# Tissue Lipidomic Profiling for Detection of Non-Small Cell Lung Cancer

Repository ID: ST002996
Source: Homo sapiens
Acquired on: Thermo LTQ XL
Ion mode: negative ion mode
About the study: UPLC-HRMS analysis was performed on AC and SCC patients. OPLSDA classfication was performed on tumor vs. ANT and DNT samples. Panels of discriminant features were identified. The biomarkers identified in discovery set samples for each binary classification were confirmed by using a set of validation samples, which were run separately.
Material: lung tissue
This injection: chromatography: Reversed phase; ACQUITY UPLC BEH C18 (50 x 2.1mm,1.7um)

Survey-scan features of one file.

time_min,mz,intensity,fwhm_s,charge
1.56,665.4028,1.2e5,9,-
1.58,154.9971,5.4e5,20,-
1.58,325.1836,5.4e5,16,1
1.58,370.2942,5.1e5,10,-
1.58,139.0054,5.0e5,12,-
1.58,409.2719,4.3e5,14,1
1.58,667.5316,4.0e5,9,1
1.58,405.3002,2.7e5,22,-
1.58,135.0169,2.6e5,18,-
1.58,449.3262,2.3e5,16,-
1.58,455.3367,2.2e5,12,-
1.58,621.3301,2.1e5,16,-
1.58,401.2451,2.0e5,17,-
1.58,563.4315,2.0e5,16,-
1.58,917.5988,1.9e5,10,-
1.58,457.3159,1.8e5,12,-
1.58,251.0513,1.6e5,16,-
1.58,553.4089,1.6e5,12,-
1.58,595.3795,1.5e5,10,-
1.58,165.0179,1.5e5,21,-
1.58,611.1440,1.3e5,10,-
1.58,443.3013,1.3e5,12,-
1.58,477.3575,1.3e5,16,-
1.58,231.0863,1.2e5,14,-
1.58,148.0138,1.1e5,41,-
1.58,129.0541,1.1e5,32,-
1.58,367.2842,1.1e5,10,-
1.58,297.1521,1.1e5,10,-
1.58,119.0064,1.0e5,30,-
1.58,116.9192,9.0e4,20,-
1.60,489.3579,4.2e5,16,-
1.60,124.0058,4.0e5,16,-
1.60,591.4616,4.0e5,19,1
1.60,589.4459,3.6e5,12,-
1.60,520.4080,3.5e5,14,-
1.60,383.3157,3.5e5,16,-
1.60,511.3625,3.2e5,9,-
1.60,493.3892,2.9e5,16,-
1.60,453.2669,2.6e5,8,-
1.60,510.3870,2.4e5,16,-
1.60,547.4351,2.3e5,10,-
1.60,399.2680,2.2e5,12,-
1.60,461.2563,2.2e5,9,-
1.60,459.3260,2.1e5,18,-
1.60,400.2519,1.9e5,10,-
1.60,399.3257,1.7e5,12,-
1.60,396.3478,1.7e5,9,-
1.60,365.2690,1.6e5,12,-
1.60,772.4754,1.5e5,7,-
1.60,211.0353,1.4e5,83,-
1.60,308.0981,1.4e5,41,-
1.60,155.0084,1.4e5,89,-
1.60,526.1065,1.4e5,10,-
1.60,183.0298,1.3e5,50,-
1.60,471.3314,1.2e5,19,-
1.60,146.0345,1.2e5,30,-
1.60,120.3286,1.2e5,8,-
1.60,176.9929,1.2e5,25,-
1.60,135.9694,1.1e5,31,-
1.60,486.3250,1.1e5,9,-
1.60,116.0337,1.1e5,14,-
1.60,283.2272,1.1e5,18,-
1.60,107.0234,1.1e5,25,-
1.60,497.3839,1.1e5,14,-
1.60,285.2064,1.0e5,16,-
1.60,343.2848,1.0e5,11,-
1.62,148.9978,5.3e5,202,-
1.62,626.3665,5.0e5,11,-
1.62,479.3134,4.9e5,11,-
1.62,242.1753,3.9e5,20,-
1.62,449.2687,3.9e5,16,-
1.62,368.2620,3.2e5,8,-
1.62,426.2900,2.9e5,17,-
1.62,384.2570,2.7e5,18,-
1.62,471.3474,2.6e5,12,-
1.62,450.2724,2.2e5,7,-
1.62,150.9964,2.0e5,58,-
1.62,337.2048,1.9e5,16,-
1.62,421.2724,1.9e5,11,-
1.62,607.4560,1.9e5,16,-
1.62,367.2635,1.7e5,26,-
1.62,431.3159,1.6e5,14,-
1.62,369.2641,1.3e5,9,-
1.62,409.3316,1.3e5,12,-
1.62,210.0044,1.2e5,26,-
1.62,222.0146,1.1e5,65,-
1.62,160.0138,9.9e4,24,-
1.62,439.2402,9.8e4,14,-
1.62,122.0342,8.6e4,14,-
1.62,115.0385,6.5e4,22,-
1.65,115.9191,3.1e5,40,-
1.65,565.4456,3.0e5,9,-
1.65,532.3405,2.8e5,11,-
1.65,159.0297,1.5e5,28,-
1.65,473.2925,1.3e5,9,-
1.65,221.0112,1.3e5,16,-
1.65,231.0308,1.2e5,16,-
1.65,171.0651,1.0e5,30,-
1.65,101.0228,1.0e5,25,-
1.65,142.0495,8.9e4,38,-
1.65,188.0200,7.4e4,21,-
1.69,573.4509,5.5e5,13,1
1.69,552.3658,3.9e5,13,1
1.69,402.3004,3.7e5,8,-
1.69,386.2726,1.9e5,13,-
1.69,384.3107,1.9e5,9,-
1.72,300.0483,9.6e4,16,-
1.72,100.9320,8.5e4,16,-
1.72,289.1934,8.4e4,8,-
1.72,730.4657,6.8e4,9,-
1.72,395.2433,6.7e4,9,-
1.75,945.6302,2.9e5,8,1
1.75,340.2851,2.6e5,9,-
1.75,305.2478,2.6e5,12,-
1.75,325.2743,1.3e5,12,-
1.75,380.3162,1.2e5,7,-
1.75,225.0119,1.0e5,114,-
1.75,353.1825,9.6e4,10,-
1.75,253.2165,9.3e4,7,-
1.75,397.3319,7.8e4,7,-
1.75,623.3486,7.7e4,8,-
1.75,116.0790,7.4e4,12,-
1.75,521.3259,6.9e4,8,-
1.77,578.3461,2.9e5,16,-
1.77,582.3769,2.1e5,14,1
1.77,929.6360,1.6e5,10,-
1.77,351.1858,1.2e5,7,-
1.77,199.0917,5.7e4,15,-
1.77,119.0334,4.7e4,18,-
1.77,479.3579,4.6e4,6,-
1.77,104.0337,3.6e4,14,-
1.79,987.6783,1.1e5,10,-
1.79,705.3044,8.2e4,6,-
1.79,123.9005,7.9e4,27,-
1.79,141.0191,6.9e4,34,-
1.79,175.0247,6.6e4,12,-
1.79,320.0618,5.3e4,19,-
1.79,275.0880,4.2e4,15,-
1.81,552.3301,2.9e5,16,1
1.81,958.9261,1.7e5,12,-
1.81,912.9214,8.3e4,12,-
1.81,532.9249,4.7e4,13,-
1.81,149.0455,3.8e4,14,-
1.83,490.3293,5.0e5,14,1
1.83,532.3006,1.6e5,14,-
1.83,368.3164,1.0e5,10,-
1.83,127.0021,6.3e4,11,-
1.83,562.2905,6.3e4,12,-
1.83,512.3662,5.5e4,8,-
1.83,594.2716,4.7e4,13,-
1.83,191.1065,4.3e4,19,-
1.83,125.0228,4.0e4,12,-
1.85,494.3243,3.7e5,15,1
1.85,470.3301,3.1e5,10,-
1.85,493.2980,2.2e5,11,1
1.85,577.3445,1.4e5,10,-
1.85,579.3480,1.0e5,16,-
1.85,356.2623,7.7e4,9,-
1.85,931.6470,5.7e4,8,-
1.85,180.0299,5.3e4,15,-
1.85,194.0195,5.1e4,40,-
1.85,157.0856,4.8e4,14,-
1.89,189.0071,1.1e5,108,-
1.89,604.3629,1.1e5,11,1
1.89,122.0344,7.8e4,48,-
1.89,606.4135,6.7e4,14,-
1.89,397.2758,6.6e4,10,-
1.89,224.8025,5.2e4,15,-
1.89,152.0339,4.3e4,12,-
1.89,248.9725,3.2e4,11,-
1.92,194.0096,4.7e4,10,-
1.96,109.0391,4.9e4,15,-
1.99,313.0780,1.1e5,9,-
1.99,411.2917,7.5e4,8,-
1.99,142.0395,5.6e4,22,-
2.01,160.0503,4.9e4,14,-
2.01,154.0132,3.5e4,13,-
2.03,294.1783,2.6e5,17,-
2.03,362.2823,1.9e5,12,1
2.03,273.1338,3.4e4,6,-
2.05,516.3446,4.3e5,9,1
2.05,355.1576,2.1e5,10,-
2.05,437.3043,1.7e5,15,-
2.05,154.9972,1.6e5,17,-
2.05,353.2692,1.5e5,10,-
2.05,394.3316,1.3e5,11,-
2.05,475.3680,5.9e4,12,-
2.05,655.4421,5.0e4,12,-
2.07,140.0104,4.6e5,55,-
2.07,369.3005,1.5e5,10,-
2.07,589.3737,1.4e5,8,1
2.07,221.1537,1.3e5,12,-
2.07,644.4292,7.9e4,10,-
2.07,481.3894,6.9e4,13,-
2.07,449.2934,6.9e4,12,-
2.07,369.3366,6.4e4,7,-
2.07,384.2571,6.3e4,15,-
2.07,833.4966,6.1e4,11,-
2.07,801.4911,5.4e4,10,-
2.07,803.5066,5.2e4,20,-
2.07,479.3143,4.5e4,11,-
2.07,529.3678,4.4e4,13,-
2.07,477.3576,4.0e4,11,-
2.07,228.1596,4.0e4,34,-
2.09,537.4149,5.2e5,12,1
2.09,519.4048,5.0e5,10,1
2.09,433.3313,4.1e5,10,1
2.09,491.3186,4.1e5,11,1
2.09,178.9765,3.9e5,179,-
2.09,421.3317,3.7e5,12,1
2.09,462.2985,3.4e5,9,-
2.09,255.2322,3.4e5,15,1
2.09,132.8663,3.3e5,28,-
2.09,411.3473,3.1e5,11,1
2.09,327.2535,2.8e5,19,1
2.09,573.4516,2.7e5,13,1
2.09,355.3211,2.7e5,10,1
2.09,511.3990,2.4e5,11,1
2.09,439.3418,2.3e5,11,1
2.09,489.3580,2.1e5,9,1
2.09,297.2428,1.9e5,10,-
2.09,533.3837,1.8e5,10,1
2.09,432.3140,1.7e5,10,1
2.09,495.3682,1.5e5,16,1
2.09,542.3603,1.4e5,10,-
2.09,311.2010,1.3e5,12,-
2.09,235.9254,1.3e5,8,-
2.09,447.2875,1.2e5,8,-
2.09,351.2898,1.2e5,9,-
2.09,321.2099,1.1e5,13,-
2.09,409.3316,1.0e5,12,-
2.09,547.4358,1.0e5,13,-
2.09,592.3978,9.7e4,10,1
2.09,245.1023,9.1e4,14,-
2.09,313.2744,8.6e4,9,-
2.09,479.3731,8.6e4,12,-
2.09,786.4945,8.0e4,24,-
2.09,618.4134,7.6e4,12,-
2.09,353.1996,7.6e4,21,-
2.09,515.3510,7.3e4,7,-
2.09,567.3507,7.1e4,12,-
2.09,173.0447,6.8e4,24,-
2.09,500.2772,6.8e4,8,-
2.09,147.0478,6.4e4,20,-
2.09,461.3632,6.2e4,10,-
2.09,607.4570,6.2e4,10,-
2.09,413.3072,6.2e4,9,-
2.09,338.1970,6.1e4,14,-
2.09,439.3787,6.0e4,16,-
2.09,611.4882,5.7e4,8,-
2.09,541.3728,5.7e4,21,-
2.09,459.3468,5.6e4,11,-
2.09,471.2931,5.6e4,16,-
2.09,561.4144,5.6e4,10,-
2.09,285.2064,5.4e4,12,-
2.09,219.0445,5.3e4,20,-
2.09,325.2169,5.1e4,21,-
2.09,110.9836,4.7e4,7,-
2.09,381.2302,4.7e4,11,-
2.13,187.9406,5.3e5,10,-
2.13,435.3472,5.2e5,11,1
2.13,517.3888,5.2e5,15,1
2.13,465.3574,4.8e5,15,1
2.13,591.4623,4.3e5,13,1
2.13,491.3733,4.1e5,12,1
2.13,596.3924,3.7e5,13,1
2.13,124.0058,3.5e5,10,-
2.13,383.3159,3.1e5,9,1
2.13,242.1754,2.8e5,15,-
2.13,575.4677,2.0e5,17,1
2.13,327.2898,2.0e5,9,-
2.13,521.4210,1.9e5,13,-
2.13,509.3832,1.8e5,11,-
2.13,339.1993,1.8e5,15,-
2.13,325.1837,1.8e5,17,-
2.13,545.4202,1.7e5,17,1
2.13,279.0383,1.6e5,20,-
2.13,565.4462,1.5e5,12,1
2.13,215.0316,1.4e5,13,-
2.13,697.3587,1.3e5,9,-
2.13,435.2875,1.3e5,12,-
2.13,471.3474,1.3e5,13,-
2.13,311.1682,1.2e5,20,-
2.13,249.9776,1.1e5,12,-
2.13,522.4232,1.1e5,10,-
2.13,622.4072,1.0e5,10,-
2.13,571.4359,9.7e4,12,-
2.13,309.1732,9.6e4,18,-
2.13,327.2325,9.3e4,11,-
2.13,458.3302,8.9e4,11,-
2.13,232.9308,6.5e4,16,-
2.13,812.5092,6.5e4,18,-
2.13,252.0725,6.4e4,16,-
2.13,507.3683,5.6e4,11,-
2.13,127.0021,5.5e4,23,-
2.13,295.2272,5.4e4,13,-
2.13,395.3160,5.3e4,17,-
2.13,323.2587,5.2e4,9,-
2.13,481.3314,5.2e4,10,-
2.13,355.2847,5.1e4,6,-
2.13,126.0181,5.1e4,54,-
2.13,380.3163,4.5e4,10,-
2.13,769.3108,3.9e4,10,-
2.15,367.2845,2.3e5,17,1
2.15,743.3642,1.9e5,9,1
2.15,217.0475,1.9e5,19,-
2.15,357.2791,1.3e5,11,-
2.15,499.3789,1.3e5,15,-
2.15,733.3358,1.2e5,12,-
2.15,504.3483,9.6e4,10,-
2.15,563.4307,7.9e4,11,-
2.15,176.9609,6.7e4,93,-
2.15,515.3726,6.6e4,8,-
2.15,495.4050,6.1e4,19,-
2.15,139.0134,5.5e4,58,-
2.15,131.0333,5.2e4,56,-
2.15,201.0759,4.3e4,16,-
2.15,153.0291,4.0e4,27,-
2.15,1008.9229,3.9e4,10,-
2.15,127.0134,3.8e4,10,-
2.16,381.1731,1.4e5,12,-
2.16,567.4621,1.2e5,17,-
2.16,134.0457,6.8e4,47,-
2.16,394.2801,6.0e4,12,-
2.16,236.0953,5.6e4,12,-
2.16,523.4355,3.9e4,12,-
2.20,505.3333,5.2e5,12,1
2.20,139.0055,4.6e5,13,-
2.20,488.3404,2.8e5,12,-
2.20,774.4915,8.9e4,11,-
2.20,468.1349,5.3e4,33,-
2.20,116.9193,5.0e4,17,-
2.20,571.2884,4.9e4,11,-
2.20,127.9974,4.7e4,30,-
2.20,457.1280,4.1e4,8,-
2.22,655.4205,3.5e5,8,1
2.22,485.2931,3.5e5,10,1
2.22,531.3448,2.3e5,10,1
2.22,462.3249,2.1e5,13,1
2.22,535.3995,2.0e5,15,1
2.22,341.2690,1.3e5,17,-
2.22,321.2194,8.5e4,23,-
2.22,100.9320,6.4e4,17,-
2.22,437.3634,5.8e4,16,-
2.22,162.0295,5.5e4,27,-
2.22,835.5118,5.4e4,16,-
2.22,133.0392,5.2e4,28,-
2.22,337.2048,4.8e4,13,-
2.22,281.0354,4.0e4,13,-
2.22,109.9980,3.9e4,23,-
2.24,477.3032,2.1e5,20,1
2.24,533.2900,1.3e5,8,-
2.24,307.2637,1.2e5,8,-
2.24,395.2740,7.6e4,17,-
2.24,180.8582,5.7e4,13,-
2.24,368.0585,4.8e4,23,-
2.24,132.9220,3.1e4,17,-
2.25,158.9741,4.1e5,26,-
2.25,168.0037,4.9e4,26,-
2.27,370.2779,2.5e5,9,1
2.27,967.5699,1.5e5,13,1
2.27,787.5114,7.7e4,11,1
2.27,648.4239,5.3e4,13,-
2.27,665.5530,4.7e4,6,-
2.27,215.1278,4.7e4,17,-
2.27,131.0698,4.6e4,35,-
2.27,231.0149,4.0e4,40,-
2.27,140.0339,3.6e4,29,-
2.27,149.0454,3.5e4,45,-
2.27,139.9974,2.7e4,36,-
2.29,455.2831,2.9e5,11,1
2.29,393.2772,2.8e5,14,-
2.29,723.5948,2.1e5,7,1
2.29,501.3235,1.2e5,13,1
2.29,498.3113,9.7e4,17,-
2.29,475.3794,9.3e4,11,-
2.29,512.2434,8.2e4,11,1
2.29,159.9743,6.8e4,20,-
2.29,526.1067,6.1e4,21,-
2.29,169.0503,5.7e4,29,-
2.29,669.4582,5.4e4,6,-
2.29,535.1806,5.3e4,9,-
2.29,441.2828,3.5e4,52,-
2.29,177.8587,3.4e4,47,-
2.29,163.0599,3.1e4,17,-
2.29,127.0385,3.0e4,41,-
2.31,459.3262,4.2e5,10,1
2.31,499.3071,3.1e5,13,1
2.31,136.9977,2.9e5,155,-
2.31,454.3215,1.9e5,13,-
2.31,495.3020,1.8e5,6,1
2.31,180.0302,6.2e4,68,-
2.31,457.2252,5.4e4,7,-
2.31,931.5934,4.5e4,9,-
2.31,152.0339,3.8e4,50,-
2.31,500.3270,3.6e4,6,-
2.31,428.2832,3.5e4,12,-
2.31,150.0295,2.7e4,13,-
2.33,445.0838,1.6e5,12,1
2.33,463.3088,9.2e4,13,-
